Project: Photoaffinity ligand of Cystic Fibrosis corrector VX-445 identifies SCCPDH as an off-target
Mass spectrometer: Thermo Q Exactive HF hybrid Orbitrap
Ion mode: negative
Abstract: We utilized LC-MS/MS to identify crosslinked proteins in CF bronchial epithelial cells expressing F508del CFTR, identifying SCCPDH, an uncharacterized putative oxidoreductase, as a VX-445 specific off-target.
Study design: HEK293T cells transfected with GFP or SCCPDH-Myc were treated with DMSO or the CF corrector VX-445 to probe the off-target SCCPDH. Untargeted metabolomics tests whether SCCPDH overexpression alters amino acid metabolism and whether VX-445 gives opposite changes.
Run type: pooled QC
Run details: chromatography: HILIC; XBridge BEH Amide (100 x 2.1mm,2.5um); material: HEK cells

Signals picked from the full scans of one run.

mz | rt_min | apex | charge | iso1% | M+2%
421.227 | 1.20 | 5.3e4 | - | - | -
365.024 | 1.20 | 2.9e4 | - | - | -
729.179 | 1.21 | 2.4e5 | - | - | -
493.070 | 1.21 | 1.4e5 | 1 | 32 | -
359.084 | 1.21 | 1.3e5 | 1 | 20 | 15
731.177 | 1.21 | 1.0e5 | - | - | -
445.085 | 1.21 | 5.5e4 | - | - | -
211.046 | 1.21 | 5.4e4 | - | - | -
806.197 | 1.21 | 5.0e4 | - | - | -
74.991 | 1.21 | 5.0e4 | - | - | -
151.006 | 1.21 | 4.6e4 | - | - | -
583.121 | 1.21 | 3.8e4 | - | - | -
241.063 | 1.21 | 3.8e4 | - | - | -
307.195 | 1.21 | 3.0e4 | - | - | -
553.037 | 1.21 | 2.9e4 | - | - | -
465.304 | 1.21 | 2.7e4 | - | - | -
803.199 | 1.21 | 1.7e5 | 1 | 66 | 52
567.089 | 1.21 | 4.2e4 | 1 | 45 | -
92.022 | 1.21 | 3.1e4 | - | - | -
627.288 | 1.21 | 2.9e4 | - | - | -
595.102 | 1.21 | 2.8e4 | - | - | -
248.973 | 1.21 | 2.6e4 | - | - | -
394.976 | 1.21 | 2.6e4 | - | - | -
196.996 | 1.22 | 2.2e5 | - | - | -
389.077 | 1.22 | 1.6e5 | - | - | -
195.999 | 1.22 | 1.2e5 | 1 | 18 | -
224.031 | 1.22 | 9.8e4 | - | - | -
98.949 | 1.22 | 5.1e4 | - | - | -
655.070 | 1.22 | 4.7e4 | - | - | -
330.046 | 1.22 | 4.6e4 | - | - | -
347.029 | 1.22 | 3.3e4 | - | - | -
250.145 | 1.22 | 2.9e4 | - | - | -
225.025 | 1.22 | 1.7e5 | - | - | -
581.050 | 1.22 | 1.1e5 | - | - | -
509.101 | 1.22 | 7.1e4 | - | - | -
659.119 | 1.22 | 4.5e4 | - | - | -
337.206 | 1.22 | 4.3e4 | - | - | -
463.096 | 1.22 | 4.0e4 | - | - | -
656.069 | 1.22 | 3.2e4 | - | - | -
321.210 | 1.22 | 3.2e4 | - | - | -
495.066 | 1.22 | 3.0e4 | - | - | -
687.132 | 1.22 | 2.8e4 | - | - | -
321.018 | 1.22 | 2.7e4 | - | - | -
345.032 | 1.22 | 2.4e5 | - | - | -
293.180 | 1.22 | 2.0e5 | 1 | 22 | -
479.213 | 1.22 | 7.2e4 | 1 | 28 | -
376.056 | 1.22 | 5.4e4 | - | - | -
346.031 | 1.22 | 5.1e4 | - | - | -
509.027 | 1.22 | 4.9e4 | - | - | -
613.113 | 1.22 | 3.7e4 | - | - | -
579.068 | 1.22 | 3.1e4 | - | - | -
437.079 | 1.22 | 2.6e4 | - | - | -
597.081 | 1.22 | 2.6e4 | - | - | -
435.082 | 1.23 | 1.3e5 | - | - | -
167.019 | 1.23 | 9.1e4 | - | - | -
553.251 | 1.23 | 5.6e4 | 1 | 33 | -
539.094 | 1.23 | 4.2e4 | - | - | -
390.076 | 1.23 | 3.6e4 | - | - | -
323.171 | 1.23 | 3.2e4 | - | - | -
96.960 | 1.23 | 3.2e4 | - | - | -
440.998 | 1.23 | 2.5e4 | - | - | -
877.218 | 1.23 | 1.1e5 | 1 | 70 | 63
357.014 | 1.23 | 9.4e4 | 1 | 24 | -
585.100 | 1.23 | 8.1e4 | 1 | 33 | 30
170.027 | 1.23 | 7.7e4 | - | - | -
505.051 | 1.23 | 6.7e4 | - | - | -
523.062 | 1.23 | 6.3e4 | - | - | -
582.050 | 1.23 | 6.0e4 | - | - | -
279.164 | 1.23 | 5.9e4 | - | - | -
311.223 | 1.23 | 3.1e4 | - | - | -
565.287 | 1.23 | 2.9e4 | - | - | -
373.063 | 1.24 | 1.1e5 | - | - | -
449.043 | 1.24 | 9.3e4 | 1 | 28 | 41
421.030 | 1.24 | 6.4e4 | - | - | -
226.007 | 1.24 | 5.9e4 | - | - | -
227.004 | 1.24 | 4.2e4 | - | - | -
434.011 | 1.24 | 4.2e4 | - | - | -
247.044 | 1.24 | 3.9e4 | - | - | -
495.049 | 1.24 | 3.8e4 | - | - | -
501.052 | 1.24 | 3.4e4 | - | - | -
581.282 | 1.24 | 2.6e4 | - | - | -
285.065 | 1.24 | 1.7e5 | - | - | -
417.211 | 1.24 | 1.1e5 | 1 | 27 | -
309.175 | 1.24 | 8.9e4 | - | - | -
299.259 | 1.24 | 8.1e4 | - | - | -
269.212 | 1.24 | 6.4e4 | - | - | -
316.057 | 1.24 | 4.8e4 | - | - | -
283.080 | 1.24 | 4.4e4 | - | - | -
249.149 | 1.24 | 4.1e4 | - | - | -
155.143 | 1.24 | 4.1e4 | - | - | -
207.139 | 1.24 | 4.0e4 | - | - | -
465.074 | 1.24 | 3.9e4 | - | - | -
391.073 | 1.24 | 3.6e4 | - | - | -
242.056 | 1.24 | 3.5e4 | - | - | -
255.196 | 1.24 | 3.3e4 | - | - | -
283.264 | 1.24 | 3.2e4 | - | - | -
433.030 | 1.24 | 3.1e4 | - | - | -
463.003 | 1.24 | 3.1e4 | - | - | -
507.031 | 1.25 | 1.6e5 | 1 | 36 | -
511.080 | 1.25 | 1.2e5 | 1 | 36 | 26
431.032 | 1.25 | 1.1e5 | - | - | -
951.236 | 1.25 | 5.8e4 | 1 | 89 | 69
313.239 | 1.25 | 5.1e4 | - | - | -
293.050 | 1.25 | 4.1e4 | - | - | -
451.182 | 1.25 | 3.8e4 | - | - | -
150.988 | 1.25 | 2.9e4 | - | - | -
315.058 | 1.25 | 2.5e5 | - | - | -
463.219 | 1.25 | 1.5e5 | 1 | 28 | -
361.063 | 1.25 | 1.2e5 | 1 | 20 | 15
537.256 | 1.25 | 1.1e5 | 1 | 26 | -
106.041 | 1.25 | 8.5e4 | - | - | -
167.836 | 1.25 | 4.7e4 | - | - | -
528.070 | 1.25 | 4.5e4 | - | - | -
295.068 | 1.25 | 4.4e4 | - | - | -
465.198 | 1.25 | 4.1e4 | - | - | -
525.041 | 1.25 | 3.5e4 | - | - | -
479.017 | 1.25 | 3.3e4 | - | - | -
376.024 | 1.25 | 3.0e4 | - | - | -
353.215 | 1.25 | 2.6e4 | - | - | -
271.228 | 1.25 | 1.2e5 | - | - | -
391.161 | 1.25 | 7.3e4 | - | - | -
353.200 | 1.25 | 6.7e4 | - | - | -
376.041 | 1.25 | 5.5e4 | - | - | -
283.191 | 1.25 | 4.2e4 | - | - | -
317.054 | 1.25 | 3.5e4 | - | - | -
295.155 | 1.25 | 2.9e4 | - | - | -
506.051 | 1.25 | 2.9e4 | - | - | -
391.056 | 1.26 | 5.5e4 | - | - | -
257.819 | 1.26 | 4.7e4 | - | - | -
199.133 | 1.26 | 4.4e4 | - | - | -
583.048 | 1.26 | 3.2e4 | - | - | -
282.995 | 1.26 | 3.2e4 | - | - | -
253.144 | 1.26 | 6.6e4 | - | - | -
213.149 | 1.26 | 5.6e4 | - | - | -
611.293 | 1.26 | 5.5e4 | - | - | -
491.214 | 1.26 | 4.5e4 | - | - | -
475.218 | 1.26 | 4.3e4 | - | - | -
423.187 | 1.26 | 4.0e4 | - | - | -
595.298 | 1.26 | 3.5e4 | - | - | -
432.032 | 1.26 | 2.8e4 | - | - | -
271.013 | 1.26 | 2.6e4 | - | - | -
435.187 | 1.27 | 2.0e5 | 1 | 21 | -
449.203 | 1.27 | 4.6e4 | - | - | -
451.219 | 1.27 | 4.2e4 | - | - | -
152.035 | 1.27 | 4.1e4 | - | - | -
243.196 | 1.27 | 3.0e4 | - | - | -
293.176 | 1.27 | 9.0e4 | - | - | -
389.182 | 1.27 | 7.5e4 | - | - | -
285.207 | 1.27 | 7.3e4 | - | - | -
497.028 | 1.27 | 5.7e4 | - | - | -
509.260 | 1.27 | 4.5e4 | - | - | -
239.092 | 1.27 | 4.5e4 | - | - | -
271.192 | 1.27 | 4.0e4 | - | - | -
309.170 | 1.27 | 3.6e4 | - | - | -
437.203 | 1.27 | 2.8e4 | - | - | -
451.023 | 1.28 | 6.6e4 | - | - | -
427.032 | 1.28 | 4.7e4 | - | - | -
509.010 | 1.28 | 4.4e4 | - | - | -
193.086 | 1.28 | 4.2e4 | - | - | -
519.026 | 1.28 | 3.0e4 | - | - | -
255.160 | 1.28 | 2.7e4 | - | - | -
397.226 | 1.28 | 2.6e4 | - | - | -
270.171 | 1.28 | 2.5e4 | - | - | -
195.810 | 1.28 | 1.2e5 | - | - | -
435.223 | 1.28 | 5.9e4 | - | - | -
347.011 | 1.28 | 5.3e4 | - | - | -
375.166 | 1.28 | 5.0e4 | - | - | -
454.052 | 1.28 | 4.9e4 | - | - | -
505.266 | 1.28 | 4.5e4 | - | - | -
257.176 | 1.28 | 4.3e4 | - | - | -
433.208 | 1.28 | 3.9e4 | - | - | -
209.154 | 1.28 | 3.3e4 | - | - | -
269.176 | 1.28 | 3.2e4 | - | - | -
549.256 | 1.28 | 3.1e4 | - | - | -
230.987 | 1.28 | 3.1e4 | - | - | -
168.999 | 1.28 | 3.0e4 | - | - | -
525.255 | 1.28 | 2.9e4 | - | - | -
437.061 | 1.29 | 1.1e5 | 1 | 25 | 20
447.224 | 1.29 | 9.3e4 | - | - | -
509.224 | 1.29 | 7.9e4 | - | - | -
521.260 | 1.29 | 7.3e4 | 1 | 32 | -
241.144 | 1.29 | 6.3e4 | - | - | -
431.228 | 1.29 | 4.3e4 | - | - | -
255.822 | 1.29 | 4.1e4 | - | - | -
169.833 | 1.29 | 4.1e4 | - | - | -
244.985 | 1.29 | 3.2e4 | - | - | -
461.203 | 1.29 | 2.8e4 | - | - | -
447.187 | 1.29 | 2.8e4 | - | - | -
461.240 | 1.29 | 2.6e4 | - | - | -
243.160 | 1.29 | 1.0e5 | - | - | -
373.187 | 1.29 | 5.2e4 | - | - | -
477.234 | 1.29 | 5.1e4 | - | - | -
168.030 | 1.29 | 5.0e4 | - | - | -
315.137 | 1.29 | 3.3e4 | - | - | -
403.161 | 1.29 | 3.0e4 | - | - | -
387.203 | 1.29 | 3.0e4 | - | - | -
323.169 | 1.29 | 2.9e4 | - | - | -
314.168 | 1.29 | 2.6e4 | - | - | -
106.041 | 1.29 | 1.8e5 | - | - | -
197.807 | 1.29 | 1.4e5 | - | - | -
199.804 | 1.29 | 7.0e4 | - | - | -
243.124 | 1.29 | 5.2e4 | - | - | -
144.923 | 1.29 | 4.4e4 | - | - | -
185.118 | 1.29 | 4.3e4 | - | - | -
417.177 | 1.29 | 3.3e4 | - | - | -
167.107 | 1.29 | 2.9e4 | - | - | -
551.271 | 1.29 | 2.8e4 | - | - | -
419.229 | 1.29 | 2.7e4 | - | - | -
375.202 | 1.29 | 2.5e4 | - | - | -
183.004 | 1.30 | 1.4e5 | - | - | -
211.097 | 1.30 | 7.8e4 | - | - | -
405.177 | 1.30 | 3.6e4 | - | - | -
299.186 | 1.30 | 2.8e4 | - | - | -
289.012 | 1.30 | 2.5e4 | - | - | -
100.933 | 1.30 | 1.2e5 | - | - | -
93.009 | 1.30 | 6.5e4 | - | - | -
215.165 | 1.30 | 6.4e4 | - | - | -
211.046 | 1.30 | 6.1e4 | - | - | -
403.197 | 1.30 | 6.0e4 | - | - | -
315.181 | 1.30 | 3.2e4 | - | - | -
431.192 | 1.30 | 3.2e4 | - | - | -
301.129 | 1.30 | 3.0e4 | - | - | -
387.166 | 1.30 | 2.7e4 | - | - | -
188.986 | 1.30 | 2.6e4 | - | - | -
449.239 | 1.30 | 2.6e4 | - | - | -
99.045 | 1.31 | 9.9e4 | - | - | -
373.150 | 1.31 | 2.6e4 | - | - | -
139.076 | 1.31 | 2.6e4 | - | - | -
347.135 | 1.31 | 6.1e4 | - | - | -
151.039 | 1.31 | 5.9e4 | - | - | -
377.145 | 1.31 | 5.3e4 | - | - | -
349.150 | 1.31 | 3.8e4 | - | - | -
201.149 | 1.31 | 3.6e4 | - | - | -
379.001 | 1.31 | 3.4e4 | - | - | -
583.298 | 1.31 | 2.9e4 | - | - | -
581.025 | 1.31 | 2.9e4 | - | - | -
285.171 | 1.31 | 2.8e4 | - | - | -
219.030 | 1.32 | 1.2e5 | - | - | -
358.993 | 1.32 | 9.9e4 | - | - | -
423.009 | 1.32 | 9.5e4 | 1 | 21 | -
215.092 | 1.32 | 9.3e4 | - | - | -
242.038 | 1.32 | 8.7e4 | - | - | -
229.144 | 1.32 | 7.8e4 | - | - | -
335.135 | 1.32 | 6.6e4 | - | - | -
135.044 | 1.32 | 5.9e4 | - | - | -
283.111 | 1.32 | 4.8e4 | - | - | -
288.044 | 1.32 | 4.4e4 | - | - | -
194.988 | 1.32 | 4.1e4 | - | - | -
387.026 | 1.32 | 4.0e4 | - | - | -
359.171 | 1.32 | 3.1e4 | - | - | -
285.134 | 1.32 | 2.9e4 | - | - | -
445.208 | 1.32 | 2.7e4 | - | - | -
490.997 | 1.32 | 2.6e4 | - | - | -
121.029 | 1.32 | 2.5e5 | 1 | 7 | -
301.006 | 1.32 | 1.4e5 | - | - | -
377.003 | 1.32 | 1.4e5 | - | - | -
144.045 | 1.32 | 4.9e4 | - | - | -
579.028 | 1.32 | 3.6e4 | - | - | -
302.005 | 1.32 | 3.3e4 | - | - | -
301.166 | 1.32 | 2.9e4 | - | - | -
295.137 | 1.32 | 2.8e4 | - | - | -
375.024 | 1.32 | 1.4e5 | - | - | -
317.037 | 1.32 | 1.2e5 | - | - | -
187.006 | 1.32 | 9.3e4 | - | - | -
361.151 | 1.32 | 6.2e4 | - | - | -
434.991 | 1.32 | 5.4e4 | - | - | -
270.208 | 1.32 | 4.9e4 | - | - | -
309.153 | 1.32 | 3.8e4 | - | - | -
152.001 | 1.32 | 3.4e4 | - | - | -
289.041 | 1.32 | 2.9e4 | - | - | -
335.013 | 1.32 | 2.8e4 | - | - | -
226.987 | 1.32 | 2.6e4 | - | - | -
363.043 | 1.33 | 1.3e5 | 1 | 19 | 13
321.119 | 1.33 | 3.7e4 | - | - | -
187.133 | 1.33 | 6.5e4 | - | - | -
378.003 | 1.33 | 3.2e4 | - | - | -
153.091 | 1.33 | 3.0e4 | - | - | -
137.060 | 1.33 | 3.0e4 | - | - | -
495.245 | 1.33 | 2.7e4 | - | - | -
425.006 | 1.33 | 2.7e4 | - | - | -
345.032 | 1.34 | 2.5e5 | - | - | -
353.014 | 1.34 | 1.3e5 | - | - | -
215.128 | 1.34 | 1.2e5 | - | - | -
380.033 | 1.34 | 7.7e4 | - | - | -
113.060 | 1.34 | 6.0e4 | - | - | -
97.066 | 1.34 | 5.8e4 | - | - | -
157.086 | 1.34 | 4.9e4 | - | - | -
213.113 | 1.34 | 4.7e4 | - | - | -
491.163 | 1.34 | 4.6e4 | - | - | -
333.119 | 1.34 | 4.4e4 | - | - | -
347.029 | 1.34 | 3.5e4 | - | - | -
111.044 | 1.34 | 3.1e4 | - | - | -
142.992 | 1.34 | 2.9e4 | - | - | -
421.172 | 1.34 | 2.9e4 | - | - | -
183.102 | 1.34 | 2.8e4 | - | - | -
117.928 | 1.34 | 2.6e4 | - | - | -
355.011 | 1.34 | 6.8e4 | - | - | -
171.102 | 1.35 | 2.1e5 | - | - | -
345.155 | 1.35 | 1.4e5 | - | - | -
315.145 | 1.35 | 4.8e4 | - | - | -
319.140 | 1.35 | 4.1e4 | - | - | -
155.107 | 1.35 | 3.8e4 | - | - | -
510.989 | 1.35 | 3.5e4 | - | - | -
379.161 | 1.35 | 3.2e4 | - | - | -
419.033 | 1.35 | 3.0e4 | - | - | -
365.181 | 1.35 | 2.6e4 | - | - | -
539.271 | 1.35 | 2.5e4 | - | - | -
241.108 | 1.35 | 1.1e5 | - | - | -
505.010 | 1.35 | 8.6e4 | - | - | -
407.192 | 1.35 | 8.2e4 | - | - | -
493.229 | 1.35 | 6.9e4 | 1 | 31 | -
127.039 | 1.35 | 4.9e4 | - | - | -
465.234 | 1.35 | 4.4e4 | - | - | -
393.177 | 1.35 | 3.4e4 | - | - | -
456.031 | 1.35 | 3.4e4 | - | - | -
301.011 | 1.35 | 3.1e4 | - | - | -
201.113 | 1.36 | 1.7e5 | 1 | 12 | -
199.097 | 1.36 | 1.0e5 | - | - | -
333.156 | 1.36 | 9.1e4 | - | - | -
155.071 | 1.36 | 6.5e4 | - | - | -
305.124 | 1.36 | 4.8e4 | - | - | -
152.996 | 1.36 | 4.5e4 | - | - | -
481.229 | 1.36 | 4.3e4 | - | - | -
118.992 | 1.36 | 2.5e4 | - | - | -
317.124 | 1.36 | 1.1e5 | - | - | -
289.129 | 1.36 | 1.0e5 | - | - | -
213.015 | 1.36 | 6.5e4 | - | - | -
429.011 | 1.36 | 5.0e4 | - | - | -
257.139 | 1.36 | 4.6e4 | - | - | -
257.103 | 1.36 | 3.9e4 | - | - | -
421.208 | 1.36 | 3.6e4 | - | - | -
162.982 | 1.36 | 3.6e4 | - | - | -
363.166 | 1.36 | 3.5e4 | - | - | -
532.029 | 1.36 | 3.3e4 | - | - | -
453.019 | 1.36 | 3.1e4 | - | - | -
354.013 | 1.36 | 3.0e4 | - | - | -
419.192 | 1.36 | 1.2e5 | - | - | -
227.092 | 1.36 | 6.5e4 | - | - | -
507.007 | 1.36 | 4.6e4 | - | - | -
347.171 | 1.36 | 3.6e4 | - | - | -
403.021 | 1.36 | 2.7e4 | - | - | -
99.926 | 1.36 | 2.6e4 | - | - | -
317.160 | 1.37 | 9.3e4 | - | - | -
391.198 | 1.37 | 6.6e4 | - | - | -
271.119 | 1.37 | 4.8e4 | - | - | -
583.026 | 1.37 | 2.5e4 | - | - | -
557.922 | 1.37 | 4.4e4 | - | - | -
108.045 | 1.37 | 4.3e4 | - | - | -
567.266 | 1.37 | 3.2e4 | - | - | -
473.005 | 1.37 | 2.8e4 | - | - | -
87.009 | 1.38 | 7.0e4 | - | - | -
273.134 | 1.38 | 7.6e4 | - | - | -
255.124 | 1.38 | 2.6e4 | - | - | -
228.160 | 1.39 | 2.4e5 | - | - | -
106.040 | 1.39 | 1.9e5 | - | - | -
239.129 | 1.39 | 4.6e4 | - | - | -
331.140 | 1.39 | 5.1e4 | - | - | -
269.140 | 1.39 | 3.1e4 | - | - | -
159.102 | 1.39 | 5.6e4 | - | - | -
227.129 | 1.40 | 8.4e4 | - | - | -
135.970 | 1.40 | 6.7e4 | - | - | -
195.139 | 1.40 | 2.9e4 | - | - | -
236.096 | 1.40 | 1.2e5 | - | - | -
329.161 | 1.40 | 3.7e4 | - | - | -
125.096 | 1.41 | 3.6e4 | - | - | -
169.086 | 1.41 | 3.6e4 | - | - | -
214.145 | 1.41 | 2.4e5 | 1 | 11 | -
348.990 | 1.41 | 6.5e4 | 1 | 23 | -
185.081 | 1.42 | 9.7e4 | - | - | -
180.878 | 1.42 | 4.4e4 | - | - | -
383.015 | 1.43 | 3.7e4 | - | - | -
436.971 | 1.43 | 5.5e4 | - | - | -
740.548 | 1.43 | 1.9e5 | 1 | 40 | 10
170.985 | 1.43 | 9.3e4 | - | - | -
297.171 | 1.43 | 3.5e4 | - | - | -
458.010 | 1.43 | 3.5e4 | - | - | -
178.880 | 1.44 | 1.2e5 | - | - | -
278.995 | 1.44 | 7.7e4 | - | - | -
430.990 | 1.44 | 5.1e4 | - | - | -
200.129 | 1.44 | 4.9e4 | - | - | -
209.004 | 1.44 | 4.9e4 | - | - | -
483.903 | 1.44 | 3.5e4 | - | - | -
360.973 | 1.44 | 3.4e4 | - | - | -
287.114 | 1.44 | 3.3e4 | - | - | -
280.992 | 1.44 | 3.0e4 | - | - | -
271.013 | 1.44 | 1.4e5 | - | - | -
259.119 | 1.44 | 8.5e4 | - | - | -
215.092 | 1.44 | 8.2e4 | - | - | -
144.991 | 1.44 | 6.6e4 | - | - | -
354.993 | 1.44 | 3.7e4 | - | - | -
127.076 | 1.44 | 3.2e4 | - | - | -
539.956 | 1.44 | 2.9e4 | - | - | -
301.006 | 1.45 | 2.4e5 | - | - | -
261.134 | 1.45 | 5.8e4 | - | - | -
223.020 | 1.45 | 2.9e4 | - | - | -
290.023 | 1.45 | 3.9e4 | - | - | -
303.003 | 1.45 | 3.6e4 | - | - | -
577.032 | 1.45 | 2.7e4 | - | - | -
482.176 | 1.45 | 2.6e4 | - | - | -
243.018 | 1.46 | 1.5e5 | - | - | -
